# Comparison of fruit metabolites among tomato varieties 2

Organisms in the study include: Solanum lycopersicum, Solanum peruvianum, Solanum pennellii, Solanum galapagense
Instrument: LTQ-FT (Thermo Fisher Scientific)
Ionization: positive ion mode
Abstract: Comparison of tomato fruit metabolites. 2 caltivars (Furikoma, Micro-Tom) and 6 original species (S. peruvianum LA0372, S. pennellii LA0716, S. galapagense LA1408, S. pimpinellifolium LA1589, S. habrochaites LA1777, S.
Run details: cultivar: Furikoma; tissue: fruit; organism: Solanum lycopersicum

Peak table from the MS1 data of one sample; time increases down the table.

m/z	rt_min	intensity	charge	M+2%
609.309	8.83	3.1e3	-	-
391.284	8.86	1.1e4	-	-
810.877	8.86	9.0e3	-	-
541.281	8.86	8.2e3	-	-
268.061	8.86	5.4e3	-	-
810.341	8.86	3.5e3	-	-
469.353	8.89	1.8e4	1	-
539.611	8.89	7.2e3	-	-
834.407	8.89	6.2e3	-	-
810.398	8.92	3.5e4	-	-
540.946	8.92	2.3e4	-	-
818.897	8.92	5.8e3	-	-
104.166	8.95	6.1e3	-	-
755.063	8.95	5.6e3	-	-
1101.727	8.95	4.0e3	-	-
236.184	8.98	2.8e4	-	-
382.029	8.98	9.0e3	-	-
810.447	9.01	4.8e3	-	-
540.957	9.01	3.1e3	-	-
376.042	9.04	2.0e4	-	-
324.207	9.04	1.4e4	-	-
150.058	9.04	8.4e3	-	-
1495.767	9.04	6.1e3	-	-
163.060	9.04	3.4e3	-	-
810.374	9.06	1.3e4	-	-
751.068	9.06	3.6e3	-	-
266.232	9.09	2.2e4	-	-
612.208	9.09	8.5e3	-	-
269.812	9.09	5.8e3	-	-
172.170	9.09	5.3e3	-	-
609.309	9.09	2.9e3	-	-
359.747	9.12	7.0e3	-	-
311.995	9.12	4.8e3	-	-
609.240	9.12	4.5e3	-	-
1118.720	9.15	1.5e4	-	-
224.186	9.15	9.1e3	-	-
235.182	9.21	1.6e4	-	-
207.159	9.21	1.1e4	-	-
380.041	9.21	4.3e3	-	-
819.416	9.24	7.9e3	-	-
